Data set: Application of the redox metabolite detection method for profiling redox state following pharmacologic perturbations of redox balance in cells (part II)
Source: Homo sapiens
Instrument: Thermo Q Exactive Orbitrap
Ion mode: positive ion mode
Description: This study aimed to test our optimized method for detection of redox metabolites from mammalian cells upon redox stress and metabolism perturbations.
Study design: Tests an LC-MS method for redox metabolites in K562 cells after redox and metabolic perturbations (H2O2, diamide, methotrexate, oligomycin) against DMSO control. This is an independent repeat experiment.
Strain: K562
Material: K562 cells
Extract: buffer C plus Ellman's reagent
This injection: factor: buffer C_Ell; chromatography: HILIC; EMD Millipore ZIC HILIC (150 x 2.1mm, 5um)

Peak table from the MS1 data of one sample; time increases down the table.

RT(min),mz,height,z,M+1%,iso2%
8.59,499.056,1.1e6,-,-,-
8.59,177.043,1.1e6,-,-,-
8.59,342.044,1.1e6,-,-,-
8.59,448.050,1.0e6,-,-,-
8.59,719.056,1.0e6,-,-,-
8.59,179.040,9.5e5,-,-,-
8.59,501.053,8.4e5,-,-,-
8.59,393.050,6.7e5,-,-,-
8.59,442.059,5.0e5,-,-,-
8.59,503.050,4.1e5,-,-,-
8.59,707.074,3.9e5,-,-,-
8.59,395.047,3.8e5,-,-,-
8.59,450.047,3.7e5,-,-,-
8.59,495.062,3.3e5,-,-,-
8.59,332.146,3.2e5,-,-,-
8.59,721.053,3.2e5,-,-,-
8.59,199.094,2.6e5,-,-,-
8.59,126.055,2.3e5,-,-,-
8.59,115.058,2.2e5,-,-,-
8.59,328.113,2.0e5,-,-,-
8.59,79.006,1.1e5,-,-,-
8.62,230.121,9.4e5,-,-,-
8.62,84.044,7.4e5,-,-,-
8.62,221.063,6.2e5,-,-,-
8.62,196.064,6.1e5,-,-,-
8.62,331.001,4.1e5,-,-,-
8.62,304.045,3.5e5,-,-,-
8.62,193.095,3.4e5,-,-,-
8.62,348.068,2.0e5,-,-,-
8.66,178.058,1.0e6,-,-,-
8.66,446.158,9.8e5,-,-,-
8.66,125.000,9.8e5,-,-,-
8.66,138.066,7.5e5,-,-,-
8.66,157.074,7.4e5,-,-,-
8.66,257.999,6.0e5,-,-,-
8.66,158.165,5.3e5,-,-,-
8.66,950.707,4.0e5,-,-,-
8.66,86.096,3.1e5,-,-,-
8.69,336.087,5.5e5,-,-,-
8.69,112.112,4.1e5,-,-,-
8.69,98.984,3.5e5,-,-,-
8.73,296.065,1.1e6,-,-,-
8.73,290.134,7.6e5,-,-,-
8.77,87.055,1.0e6,-,-,-
8.77,72.055,1.0e6,-,-,-
8.77,154.058,8.2e5,-,-,-
8.80,264.142,9.3e5,-,-,-
8.80,132.284,6.7e5,-,-,-
8.80,131.870,5.4e5,-,-,-
8.80,91.771,2.5e5,-,-,-
8.84,115.069,8.1e5,-,-,-
8.84,87.079,7.2e5,-,-,-
8.84,134.070,6.3e5,-,-,-
8.84,249.155,4.2e5,-,-,-
8.87,950.818,9.3e5,-,-,-
8.87,950.928,6.7e5,-,-,-
8.87,199.100,2.8e5,-,-,-
8.91,154.047,6.6e5,-,-,-
8.91,94.062,5.2e5,-,-,-
8.91,518.041,3.6e5,-,-,-
8.91,195.123,3.3e5,-,-,-
8.91,188.066,2.3e5,-,-,-
8.94,213.098,9.0e5,-,-,-
8.94,951.265,7.6e5,-,-,-
8.94,83.060,7.1e5,-,-,-
8.94,319.039,5.8e5,-,-,-
8.94,112.112,4.6e5,-,-,-
8.94,178.059,4.5e5,-,-,-
8.94,405.208,3.4e5,-,-,-
8.94,102.128,2.6e5,-,-,-
8.98,298.115,1.1e6,-,-,-
8.98,234.077,9.3e5,-,-,-
8.98,391.101,7.5e5,-,-,-
8.98,244.165,6.0e5,-,-,-
8.98,118.079,5.3e5,-,-,-
8.98,127.039,5.0e5,-,-,-
8.98,143.995,4.6e5,-,-,-
8.98,371.041,4.2e5,-,-,-
8.98,214.032,3.7e5,-,-,-
8.98,544.174,3.4e5,-,-,-
8.98,336.085,2.8e5,-,-,-
9.02,502.136,9.3e5,-,-,-
9.02,174.040,8.2e5,-,-,-
9.02,162.076,6.5e5,-,-,-
9.02,517.120,6.5e5,-,-,-
9.02,214.091,5.6e5,-,-,-
9.02,171.055,5.2e5,-,-,-
9.02,248.034,5.1e5,-,-,-
9.02,156.071,4.8e5,-,-,-
9.02,377.202,4.7e5,-,-,-
9.02,190.107,4.0e5,-,-,-
9.02,194.084,2.7e5,-,-,-
9.02,148.060,2.4e5,-,-,-
9.02,279.101,2.2e5,-,-,-
9.02,144.065,2.2e5,-,-,-
9.02,399.144,1.9e5,-,-,-
9.05,163.060,4.9e5,-,-,-
9.05,97.028,2.1e5,-,-,-
9.05,687.145,2.0e5,-,-,-
9.09,147.068,1.1e6,-,-,-
9.09,73.789,7.4e5,-,-,-
9.09,158.165,5.2e5,-,-,-
9.09,470.260,3.5e5,-,-,-
9.09,665.164,2.6e5,-,-,-
9.09,73.901,2.2e5,-,-,-
9.12,136.062,1.1e6,-,-,-
9.12,152.047,5.4e5,-,-,-
9.12,272.171,4.9e5,-,-,-
9.12,524.057,4.6e5,-,-,-
9.12,151.048,4.4e5,-,-,-
9.12,760.581,3.6e5,-,-,-
9.16,171.076,1.1e6,-,-,-
9.16,147.085,8.9e5,-,-,-
9.16,147.124,8.7e5,-,-,-
9.16,147.095,7.8e5,-,-,-
9.16,130.089,6.9e5,-,-,-
9.16,293.145,6.6e5,-,-,-
9.16,789.128,6.2e5,-,-,-
9.16,428.036,6.0e5,-,-,-
9.16,130.065,5.8e5,-,-,-
9.16,177.123,5.7e5,-,-,-
9.16,420.331,5.2e5,-,-,-
9.16,147.055,5.1e5,-,-,-
9.16,626.239,4.9e5,-,-,-
9.16,199.180,4.4e5,-,-,-
9.16,130.033,4.1e5,-,-,-
9.16,152.032,3.7e5,-,-,-
9.16,358.164,3.1e5,-,-,-
9.16,147.320,3.1e5,-,-,-
9.16,112.023,3.0e5,-,-,-
9.16,73.901,2.8e5,-,-,-
9.16,129.848,2.4e5,-,-,-
9.16,146.833,2.2e5,-,-,-
9.19,190.118,7.4e5,-,-,-
9.19,92.016,3.8e5,-,-,-
9.19,112.039,3.2e5,-,-,-
9.19,172.116,2.9e5,-,-,-
9.19,158.154,2.1e5,-,-,-
9.19,156.029,1.8e5,-,-,-
9.23,147.028,1.0e6,-,-,-
9.23,130.010,7.6e5,-,-,-
9.23,147.089,4.9e5,-,-,-
9.23,130.061,3.8e5,-,-,-
9.27,127.021,8.7e5,-,-,-
9.27,126.027,8.5e5,-,-,-
9.27,708.129,5.9e5,-,-,-
9.27,85.028,5.6e5,-,-,-
9.27,130.041,5.2e5,-,-,-
9.27,170.096,4.4e5,-,-,-
9.27,583.114,3.9e5,-,-,-
9.27,102.074,3.6e5,-,-,-
9.27,102.128,2.4e5,-,-,-
9.27,177.127,2.3e5,-,-,-
9.30,473.119,1.1e6,-,-,-
9.30,758.132,1.0e6,1,24,36
9.30,192.050,8.6e5,-,-,-
9.30,143.048,7.4e5,-,-,-
9.30,127.019,5.5e5,-,-,-
9.30,458.100,5.3e5,-,-,-
9.30,383.089,4.4e5,-,-,-
9.30,114.091,4.3e5,-,-,-
9.30,167.048,2.5e5,-,-,-
9.30,88.076,2.3e5,-,-,-
9.30,329.192,2.1e5,-,-,-
9.30,958.155,1.9e5,-,-,-
9.30,163.133,1.7e5,-,-,-
9.34,88.039,1.1e6,-,-,-
9.34,74.024,1.0e6,-,-,-
9.34,134.058,8.6e5,-,-,-
9.34,113.023,5.9e5,-,-,-
9.34,265.113,5.5e5,-,-,-
9.34,323.144,4.8e5,-,-,-
9.34,626.238,3.5e5,-,-,-
9.34,760.582,3.1e5,-,-,-
9.34,833.142,2.9e5,-,-,-
9.34,158.081,2.4e5,-,-,-
9.34,628.075,2.4e5,-,-,-
9.34,433.330,2.0e5,-,-,-
9.34,356.279,2.0e5,-,-,-
9.37,133.056,8.9e5,-,-,-
9.37,133.066,6.8e5,-,-,-
9.37,301.114,5.2e5,-,-,-
9.37,117.037,4.7e5,-,-,-
9.37,868.366,4.0e5,-,-,-
9.37,176.103,3.0e5,-,-,-
9.37,111.075,2.3e5,-,-,-
9.37,70.029,2.1e5,-,-,-
9.37,133.020,2.1e5,-,-,-
9.37,440.103,1.9e5,-,-,-
9.37,228.232,1.9e5,-,-,-
9.37,378.046,1.8e5,-,-,-
9.37,98.024,1.6e5,-,-,-
9.41,190.071,1.1e6,-,-,-
9.41,72.044,7.1e5,-,-,-
9.41,266.086,6.5e5,-,-,-
9.41,775.071,4.4e5,-,-,-
9.41,111.008,4.0e5,-,-,-
9.41,368.082,3.2e5,-,-,-
9.41,361.171,2.8e5,-,-,-
9.41,204.134,2.7e5,-,-,-
